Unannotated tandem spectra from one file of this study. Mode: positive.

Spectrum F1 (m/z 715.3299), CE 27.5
55.0548, Intensität 1
59.9831, Intensität 1
70.9390, Intensität 1
70.9426, Intensität 2
91.0547, Intensität 1
113.0427, Intensität 2
126.1471, Intensität 1
137.0966, Intensität 1
177.0548, Intensität 1
440.1827, Intensität 1
715.3302, Intensität 100

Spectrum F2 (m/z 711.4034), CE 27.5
69.0707, Intensität 6
86.0971, Intensität 100
171.1130, Intensität 4
197.1285, Intensität 7
299.1714, Intensität 5
310.2126, Intensität 5
338.2074, Intensität 8
395.2292, Intensität 6
452.2504, Intensität 32
523.2875, Intensität 23

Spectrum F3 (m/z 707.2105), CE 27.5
119.0193, Intensität 10
143.0190, Intensität 15
155.0188, Intensität 8
161.0297, Intensität 18
173.0297, Intensität 16
185.0297, Intensität 32
197.0296, Intensität 12
203.0404, Intensität 11
245.0509, Intensität 100
263.0614, Intensität 12
275.0613, Intensität 11
305.0720, Intensität 10
365.0931, Intensität 40
425.1143, Intensität 34

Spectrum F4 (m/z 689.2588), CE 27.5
91.0549, Intensität 33
95.0499, Intensität 5
119.0495, Intensität 20
151.0755, Intensität 100

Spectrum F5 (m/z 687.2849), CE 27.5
419.1806, Intensität 7
433.2006, Intensität 8
434.2100, Intensität 6
435.2177, Intensität 8
459.2176, Intensität 10
476.2201, Intensität 7
477.2279, Intensität 7
521.2574, Intensität 17
563.2657, Intensität 29
581.2764, Intensität 20
606.2836, Intensität 34
623.2864, Intensität 100
624.2930, Intensität 12
687.2869, Intensität 20

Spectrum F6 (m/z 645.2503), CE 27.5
85.0291, Intensität 6
196.0996, Intensität 7
212.1093, Intensität 9
224.0940, Intensität 5
239.1180, Intensität 22
241.1341, Intensität 7
267.1129, Intensität 73
285.1234, Intensität 100
303.1339, Intensität 68

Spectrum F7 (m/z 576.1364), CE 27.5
73.0115, Intensität 100
76.0222, Intensität 6
78.9677, Intensität 18
84.0451, Intensität 18
99.0269, Intensität 10
112.0397, Intensität 5
116.0533, Intensität 11
121.0144, Intensität 77
170.0817, Intensität 16
179.0486, Intensität 9
195.0332, Intensität 42
202.0529, Intensität 9
219.0796, Intensität 19
348.1223, Intensität 13

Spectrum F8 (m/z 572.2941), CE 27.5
57.0708, Intensität 6
70.0660, Intensität 23
84.0814, Intensität 6
85.0290, Intensität 4
86.0971, Intensität 6
88.0764, Intensität 11
97.0653, Intensität 5
106.0860, Intensität 4
113.0422, Intensität 16
120.0808, Intensität 6
129.0369, Intensität 5
246.2188, Intensität 7
246.2432, Intensität 100
296.8318, Intensität 4

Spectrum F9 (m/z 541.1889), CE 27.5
55.0552, Intensität 11
72.0816, Intensität 100
86.0971, Intensität 9
132.9582, Intensität 7
158.9741, Intensität 14
168.9588, Intensität 9
186.9691, Intensität 7
210.9692, Intensität 7
216.9798, Intensität 9
231.1706, Intensität 42
234.9902, Intensität 31
277.0008, Intensität 23
313.0008, Intensität 11
379.0324, Intensität 17

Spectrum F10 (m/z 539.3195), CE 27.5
55.0550, Intensität 1
67.0551, Intensität 2
79.0547, Intensität 2
81.0706, Intensität 2
91.0547, Intensität 1
93.0703, Intensität 1
105.0701, Intensität 1
119.0856, Intensität 1
131.0860, Intensität 1
157.1012, Intensität 1
181.1023, Intensität 1
203.0527, Intensität 1
447.3251, Intensität 1
539.3179, Intensität 100

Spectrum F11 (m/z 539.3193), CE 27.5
59.0499, Intensität 2
81.0704, Intensität 1
95.0863, Intensität 1
113.0431, Intensität 1
125.0173, Intensität 1
133.1023, Intensität 1
204.8121, Intensität 1
225.2443, Intensität 1
398.4164, Intensität 1
496.3918, Intensität 1
539.3196, Intensität 100

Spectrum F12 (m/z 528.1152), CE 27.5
58.0660, Intensität 4
60.0817, Intensität 10
70.0660, Intensität 6
126.0249, Intensität 28
170.0748, Intensität 8
185.0983, Intensität 100
229.0882, Intensität 35
391.1056, Intensität 5
420.1270, Intensität 11
464.1168, Intensität 5
528.1149, Intensität 6

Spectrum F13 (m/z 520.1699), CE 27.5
85.0290, Intensität 4
88.0400, Intensität 100
104.0710, Intensität 5
114.0375, Intensität 5
160.0428, Intensität 4
176.8945, Intensität 6
178.0533, Intensität 51
237.0096, Intensität 6
238.0103, Intensität 5
340.0470, Intensität 7
358.0569, Intensität 9

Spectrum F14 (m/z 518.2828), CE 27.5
55.0552, Intensität 7
72.0816, Intensität 100
86.0971, Intensität 5
159.1130, Intensität 8
169.0974, Intensität 5
171.1496, Intensität 4
187.1079, Intensität 6
199.1444, Intensität 5
233.1134, Intensität 7
268.1657, Intensität 16
286.1765, Intensität 10
357.2499, Intensität 4

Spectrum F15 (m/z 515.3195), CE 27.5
67.0549, Intensität 1
81.0703, Intensität 1
91.0547, Intensität 1
105.0703, Intensität 1
107.0860, Intensität 1
119.0861, Intensität 1
121.1016, Intensität 1
129.9595, Intensität 1
147.1164, Intensität 1
259.0810, Intensität 1
515.3193, Intensität 100

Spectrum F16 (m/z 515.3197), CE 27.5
55.0551, Intensität 1
67.0550, Intensität 1
69.0706, Intensität 1
79.0549, Intensität 1
81.0704, Intensität 1
83.0500, Intensität 1
91.0548, Intensität 1
93.0704, Intensität 1
95.0860, Intensität 1
105.0704, Intensität 1
107.0860, Intensität 1
109.1016, Intensität 1
119.0856, Intensität 1
515.3192, Intensität 100

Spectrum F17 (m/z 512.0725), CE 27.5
79.0551, Intensität 5
113.0424, Intensität 56
118.0655, Intensität 16
119.0733, Intensität 10
150.0374, Intensität 11
163.0628, Intensität 6
164.0707, Intensität 14
165.0787, Intensität 4
196.0429, Intensität 100
197.0504, Intensität 4
212.0377, Intensität 10
228.0150, Intensität 13
262.1439, Intensität 5
358.0604, Intensität 7

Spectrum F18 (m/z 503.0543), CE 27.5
79.0549, Intensität 5
99.0268, Intensität 5
111.0267, Intensität 6
112.0345, Intensität 7
113.0424, Intensität 100
114.0505, Intensität 6
129.0371, Intensität 8
142.9985, Intensität 6
145.0141, Intensität 7
163.0246, Intensität 14
235.0278, Intensität 5
323.0265, Intensität 16
324.0338, Intensität 7
413.0403, Intensität 8

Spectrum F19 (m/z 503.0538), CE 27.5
58.9959, Intensität 6
69.0707, Intensität 8
79.0550, Intensität 8
97.0653, Intensität 7
99.0268, Intensität 7
101.0424, Intensität 9
111.0267, Intensität 7
112.0346, Intensität 9
113.0423, Intensität 100
114.0504, Intensität 8
129.0370, Intensität 7
142.9985, Intensität 5
145.0141, Intensität 11
163.0247, Intensität 7

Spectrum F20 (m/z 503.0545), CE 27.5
58.9959, Intensität 7
79.0550, Intensität 8
99.0269, Intensität 9
101.0423, Intensität 6
111.0268, Intensität 14
112.0346, Intensität 15
113.0424, Intensität 100
129.0372, Intensität 8
142.9986, Intensität 26
145.0142, Intensität 7
158.9935, Intensität 15
161.0092, Intensität 9
163.0248, Intensität 11
323.0266, Intensität 76

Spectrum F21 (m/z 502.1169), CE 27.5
73.0114, Intensität 100
76.0223, Intensität 4
78.9678, Intensität 17
84.0451, Intensität 13
99.0268, Intensität 9
113.0424, Intensität 4
116.0532, Intensität 11
121.0143, Intensität 71
170.0813, Intensität 11
179.0488, Intensität 5
195.0333, Intensität 19
202.0534, Intensität 9
219.0798, Intensität 14
348.1226, Intensität 7

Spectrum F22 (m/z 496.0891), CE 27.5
60.0817, Intensität 15
125.0171, Intensität 15
126.0249, Intensität 29
167.0639, Intensität 29
185.0983, Intensität 100
217.0705, Intensität 9
226.1374, Intensität 46
237.0516, Intensität 7
266.1689, Intensität 12
314.1356, Intensität 28
315.1433, Intensität 8
379.0878, Intensität 35
423.0777, Intensität 10
496.0889, Intensität 7

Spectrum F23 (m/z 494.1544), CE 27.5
88.0400, Intensität 100
152.0378, Intensität 76

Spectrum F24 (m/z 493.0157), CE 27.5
58.9959, Intensität 5
69.0708, Intensität 7
79.0549, Intensität 7
97.0652, Intensität 6
99.0269, Intensität 10
101.0426, Intensität 9
111.0269, Intensität 10
112.0346, Intensität 11
113.0424, Intensität 100
114.0507, Intensität 8
129.0374, Intensität 7
145.0143, Intensität 22
163.0246, Intensität 5
194.9975, Intensität 6

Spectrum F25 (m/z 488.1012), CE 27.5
58.9959, Intensität 8
61.0115, Intensität 20
73.0114, Intensität 27
76.0223, Intensität 17
84.0451, Intensität 19
99.0268, Intensität 11
104.9832, Intensität 100
116.0532, Intensität 23
147.0298, Intensität 15
170.0813, Intensität 17
179.0486, Intensität 20
181.0176, Intensität 14
202.0535, Intensität 12
219.0800, Intensität 37

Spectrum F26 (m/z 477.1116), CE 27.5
58.9959, Intensität 5
61.0116, Intensität 31
69.9082, Intensität 10
73.0115, Intensität 30
74.0192, Intensität 8
83.0862, Intensität 5
101.0426, Intensität 7
104.9832, Intensität 100
113.0424, Intensität 12
145.0145, Intensität 4
147.0298, Intensität 53
165.0405, Intensität 46

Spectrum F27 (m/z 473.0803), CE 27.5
58.9958, Intensität 11
61.0115, Intensität 29
73.0114, Intensität 18
83.0862, Intensität 5
87.0270, Intensität 6
89.0063, Intensität 7
101.0425, Intensität 6
104.9832, Intensität 100
113.0425, Intensität 26
147.0300, Intensität 58
149.0237, Intensität 27
163.0251, Intensität 19
193.0497, Intensität 12
429.1186, Intensität 6

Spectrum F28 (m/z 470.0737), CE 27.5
60.0816, Intensität 7
70.0659, Intensität 4
99.0143, Intensität 4
125.0171, Intensität 7
126.0249, Intensität 31
127.0327, Intensität 7
167.0640, Intensität 6
185.0983, Intensität 100
226.1375, Intensität 7
367.0102, Intensität 5
426.0833, Intensität 28

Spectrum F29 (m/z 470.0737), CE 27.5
60.0816, Intensität 7
70.0659, Intensität 4
99.0143, Intensität 4
125.0171, Intensität 7
126.0249, Intensität 31
127.0327, Intensität 7
167.0640, Intensität 6
185.0983, Intensität 100
226.1375, Intensität 7
367.0102, Intensität 5
426.0833, Intensität 28

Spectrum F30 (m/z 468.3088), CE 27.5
57.0708, Intensität 5
58.0661, Intensität 100
76.0766, Intensität 5
313.2738, Intensität 25

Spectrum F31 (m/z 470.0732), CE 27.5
58.0660, Intensität 6
60.0817, Intensität 8
125.0172, Intensität 6
126.0249, Intensität 29
167.0641, Intensität 4
185.0983, Intensität 100
226.1375, Intensität 6
426.0832, Intensität 18
470.0730, Intensität 7

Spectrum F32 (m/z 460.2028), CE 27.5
55.0552, Intensität 9
72.0816, Intensität 100
118.0866, Intensität 74

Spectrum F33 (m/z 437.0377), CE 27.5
85.0114, Intensität 21
111.9957, Intensität 53
113.0424, Intensität 15
142.9985, Intensität 12
157.0143, Intensität 9
182.9911, Intensität 56
183.9988, Intensität 22
185.0067, Intensität 100
201.0016, Intensität 9
222.9739, Intensität 5
257.0099, Intensität 8
273.0051, Intensität 85
347.0243, Intensität 76
437.0324, Intensität 11

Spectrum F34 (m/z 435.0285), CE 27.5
58.9960, Intensität 23
61.0116, Intensität 37
67.0550, Intensität 15
69.0707, Intensität 40
73.0115, Intensität 35
97.0654, Intensität 26
101.0425, Intensität 33
104.9833, Intensität 49
111.0270, Intensität 21
113.0424, Intensität 100
129.0372, Intensität 75
130.0443, Intensität 13
145.0142, Intensität 13
161.0092, Intensität 14

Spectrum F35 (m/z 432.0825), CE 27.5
55.0551, Intensität 18
58.9960, Intensität 19
70.0659, Intensität 45
72.0819, Intensität 16
73.0116, Intensität 20
81.0706, Intensität 17
84.0817, Intensität 21
86.0971, Intensität 23
101.0426, Intensität 18
104.9831, Intensität 36
113.0424, Intensität 100
129.1019, Intensität 17
272.2091, Intensität 16
278.8995, Intensität 16

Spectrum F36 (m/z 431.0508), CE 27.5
58.9959, Intensität 22
61.0115, Intensität 19
69.0707, Intensität 22
73.0114, Intensität 18
97.0654, Intensität 29
99.0269, Intensität 18
101.0424, Intensität 26
104.9832, Intensität 46
111.0268, Intensität 12
113.0423, Intensität 100
129.0371, Intensität 52
142.9985, Intensität 13
161.0093, Intensität 13
235.0282, Intensität 16

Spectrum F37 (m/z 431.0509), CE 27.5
58.9959, Intensität 12
69.0707, Intensität 11
73.0115, Intensität 10
97.0654, Intensität 13
101.0425, Intensität 12
104.9832, Intensität 23
111.0268, Intensität 17
112.0346, Intensität 18
113.0424, Intensität 100
129.0370, Intensität 22
142.9986, Intensität 22
161.0090, Intensität 12
235.0281, Intensität 53
341.0369, Intensität 19

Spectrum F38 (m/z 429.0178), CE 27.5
58.9958, Intensität 5
69.0708, Intensität 13
79.0550, Intensität 11
97.0654, Intensität 6
101.0427, Intensität 5
113.0424, Intensität 100
129.0370, Intensität 6
130.0452, Intensität 5
131.0529, Intensität 23
149.0236, Intensität 6
176.9869, Intensität 7
193.0496, Intensität 5

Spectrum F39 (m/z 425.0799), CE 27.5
59.0499, Intensität 6
69.0343, Intensität 4
70.0660, Intensität 5
73.0115, Intensität 100
78.9679, Intensität 40
84.0814, Intensität 5
98.9758, Intensität 8
113.0423, Intensität 7
116.9861, Intensität 4
119.0859, Intensität 4
121.0145, Intensität 47
134.9965, Intensität 4
139.0247, Intensität 52
205.9931, Intensität 7

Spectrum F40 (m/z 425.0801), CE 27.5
73.0115, Intensität 100
106.9988, Intensität 5
113.0422, Intensität 7
139.0251, Intensität 10
149.0455, Intensität 56

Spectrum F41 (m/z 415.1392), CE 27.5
70.0660, Intensität 27
84.0451, Intensität 10
86.0972, Intensität 16
104.9833, Intensität 27
112.0762, Intensität 10
118.0325, Intensität 17
130.0324, Intensität 25
133.0144, Intensität 13
147.0588, Intensität 48
221.0779, Intensität 100
277.1215, Intensität 11
283.0600, Intensität 12
285.0762, Intensität 20
333.1302, Intensität 17

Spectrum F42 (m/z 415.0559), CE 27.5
58.9959, Intensität 20
61.0116, Intensität 25
69.0707, Intensität 25
97.0655, Intensität 17
101.0425, Intensität 25
104.9832, Intensität 49
111.0270, Intensität 15
112.0347, Intensität 21
113.0424, Intensität 100
129.0372, Intensität 52
131.0529, Intensität 15
142.9985, Intensität 16
161.0097, Intensität 17
235.0281, Intensität 48

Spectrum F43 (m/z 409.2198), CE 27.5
67.0551, Intensität 1
69.0344, Intensität 1
69.0706, Intensität 1
70.0658, Intensität 1
73.0113, Intensität 2
81.0704, Intensität 2
84.0812, Intensität 2
86.0970, Intensität 2
104.9831, Intensität 2
113.0423, Intensität 2
127.0392, Intensität 1
329.8320, Intensität 1
409.2198, Intensität 100

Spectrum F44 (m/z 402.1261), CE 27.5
58.9958, Intensität 27
69.0708, Intensität 28
73.0114, Intensität 19
97.0655, Intensität 26
101.0425, Intensität 31
104.9833, Intensität 41
112.0346, Intensität 27
113.0424, Intensität 100
129.0372, Intensität 50
142.9986, Intensität 18
145.0145, Intensität 23
194.9968, Intensität 36
235.0283, Intensität 27
285.0110, Intensität 45

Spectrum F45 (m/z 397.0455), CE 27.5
58.9960, Intensität 6
69.0708, Intensität 11
79.0551, Intensität 12
97.0654, Intensität 7
99.0268, Intensität 8
101.0424, Intensität 9
111.0269, Intensität 7
112.0348, Intensität 16
113.0424, Intensität 100
116.0533, Intensität 6
129.0372, Intensität 7
130.0449, Intensität 7
145.0142, Intensität 20
194.9970, Intensität 12

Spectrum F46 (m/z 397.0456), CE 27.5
58.9958, Intensität 5
69.0707, Intensität 8
79.0549, Intensität 9
97.0655, Intensität 6
99.0269, Intensität 8
101.0425, Intensität 10
111.0268, Intensität 7
112.0346, Intensität 17
113.0424, Intensität 100
129.0374, Intensität 5
130.0450, Intensität 8
133.0140, Intensität 4
145.0142, Intensität 19
194.9971, Intensität 10

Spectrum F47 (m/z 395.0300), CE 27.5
69.0707, Intensität 9
73.0115, Intensität 7
79.0550, Intensität 10
99.0269, Intensität 11
101.0426, Intensität 6
111.0268, Intensität 51
112.0348, Intensität 8
113.0424, Intensität 100
125.0422, Intensität 16
129.0374, Intensität 8
142.9986, Intensität 36
145.0141, Intensität 7
158.9934, Intensität 8
174.9707, Intensität 14

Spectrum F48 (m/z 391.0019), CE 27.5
61.0115, Intensität 15
73.0115, Intensität 63
103.9754, Intensität 20
104.9833, Intensität 100
113.0424, Intensität 59
115.0582, Intensität 19
136.9549, Intensität 83
145.0138, Intensität 19
146.0220, Intensität 11
147.0300, Intensität 55
149.0236, Intensität 32
168.9272, Intensität 37
210.9741, Intensität 23
226.9692, Intensität 37

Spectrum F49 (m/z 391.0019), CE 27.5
61.0116, Intensität 18
73.0115, Intensität 35
81.0707, Intensität 9
104.9833, Intensität 100
113.0424, Intensität 47
115.0580, Intensität 18
136.9550, Intensität 44
145.0142, Intensität 15
146.0222, Intensität 10
147.0299, Intensität 50
149.0235, Intensität 20
168.9272, Intensität 36
210.9740, Intensität 16
226.9684, Intensität 15

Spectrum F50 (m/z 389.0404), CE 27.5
58.9960, Intensität 16
61.0116, Intensität 22
69.0707, Intensität 23
73.0115, Intensität 19
97.0654, Intensität 16
101.0425, Intensität 27
104.9832, Intensität 47
111.0269, Intensität 19
112.0346, Intensität 23
113.0424, Intensität 100
129.0372, Intensität 46
142.9984, Intensität 25
161.0090, Intensität 16
235.0282, Intensität 59

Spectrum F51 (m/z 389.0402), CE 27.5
58.9959, Intensität 37
61.0116, Intensität 35
69.0707, Intensität 37
73.0114, Intensität 25
97.0654, Intensität 30
101.0424, Intensität 41
104.9833, Intensität 77
111.0266, Intensität 21
113.0424, Intensität 100
129.0371, Intensität 86
131.0530, Intensität 20
142.9988, Intensität 34
161.0093, Intensität 27
235.0289, Intensität 21

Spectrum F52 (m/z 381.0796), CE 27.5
71.0466, Intensität 8
73.5322, Intensität 4
76.6275, Intensität 4
87.1322, Intensität 4
95.5734, Intensität 5
98.1252, Intensität 4
381.0792, Intensität 100

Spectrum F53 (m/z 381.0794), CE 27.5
50.4863, Intensität 5
60.2454, Intensität 5
67.6972, Intensität 5
70.5927, Intensität 10
104.8160, Intensität 5
113.3023, Intensität 5
129.2047, Intensität 5
180.3586, Intensität 5
191.9730, Intensität 6
210.6738, Intensität 5
266.4870, Intensität 5
381.0793, Intensität 100

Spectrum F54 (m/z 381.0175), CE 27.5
55.0551, Intensität 12
61.0115, Intensität 18
69.0706, Intensität 17
73.0116, Intensität 28
83.0862, Intensität 16
87.0270, Intensität 12
89.0425, Intensität 15
104.9833, Intensität 59
113.0425, Intensität 43
116.9831, Intensität 12
118.9986, Intensität 23
145.0143, Intensität 15
147.0298, Intensität 87
179.0020, Intensität 100

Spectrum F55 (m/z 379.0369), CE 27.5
56.9657, Intensität 50
145.0346, Intensität 30
146.9787, Intensität 28
164.9897, Intensität 35
173.0119, Intensität 33
191.0224, Intensität 100
201.0071, Intensität 22
219.0174, Intensität 38
234.9947, Intensität 25
237.0284, Intensität 31
253.0055, Intensität 25
289.0227, Intensität 90
361.0263, Intensität 44
379.0370, Intensität 40

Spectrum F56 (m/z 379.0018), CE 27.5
58.9959, Intensität 8
69.0707, Intensität 15
73.0115, Intensität 16
97.0654, Intensität 8
101.0426, Intensität 12
104.9833, Intensität 10
110.9395, Intensität 9
111.0267, Intensität 15
112.0346, Intensität 12
113.0424, Intensität 100
129.0372, Intensität 22
142.9986, Intensität 8
240.9848, Intensität 11
315.0033, Intensität 11

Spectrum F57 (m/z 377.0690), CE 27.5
84.0301, Intensität 36
100.0249, Intensität 20
102.0405, Intensität 100
120.0509, Intensität 32
127.0719, Intensität 29
145.0824, Intensität 14
149.0118, Intensität 17
171.0617, Intensität 39
174.0435, Intensität 16
197.0409, Intensität 26
215.0515, Intensität 75
233.0619, Intensität 18
243.0651, Intensität 12
287.0548, Intensität 97

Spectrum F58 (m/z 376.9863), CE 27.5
69.0707, Intensität 7
73.0115, Intensität 15
79.0550, Intensität 8
97.0654, Intensität 7
99.0268, Intensität 12
101.0425, Intensität 7
110.9396, Intensität 22
111.0267, Intensität 15
113.0424, Intensität 100
129.0371, Intensität 19
137.0090, Intensität 12
139.0577, Intensität 20
145.0143, Intensität 7
183.0300, Intensität 13

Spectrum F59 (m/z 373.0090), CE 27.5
58.9959, Intensität 7
69.0707, Intensität 7
73.0115, Intensität 29
79.0549, Intensität 9
97.0654, Intensität 10
101.0425, Intensität 7
103.9754, Intensität 13
104.9832, Intensität 7
111.0268, Intensität 11
112.0347, Intensität 7
113.0424, Intensität 100
129.0372, Intensität 16
136.9549, Intensität 14
269.2667, Intensität 7

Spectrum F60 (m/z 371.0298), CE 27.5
58.9959, Intensität 14
61.0115, Intensität 15
69.0707, Intensität 15
73.0115, Intensität 33
79.0550, Intensität 14
99.0270, Intensität 16
101.0425, Intensität 14
104.9833, Intensität 32
111.0268, Intensität 20
112.0347, Intensität 16
113.0424, Intensität 100
129.0372, Intensität 28
139.0578, Intensität 30
183.0300, Intensität 19

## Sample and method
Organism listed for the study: Allium macrostemon
Instrument: Q Exactive
Title: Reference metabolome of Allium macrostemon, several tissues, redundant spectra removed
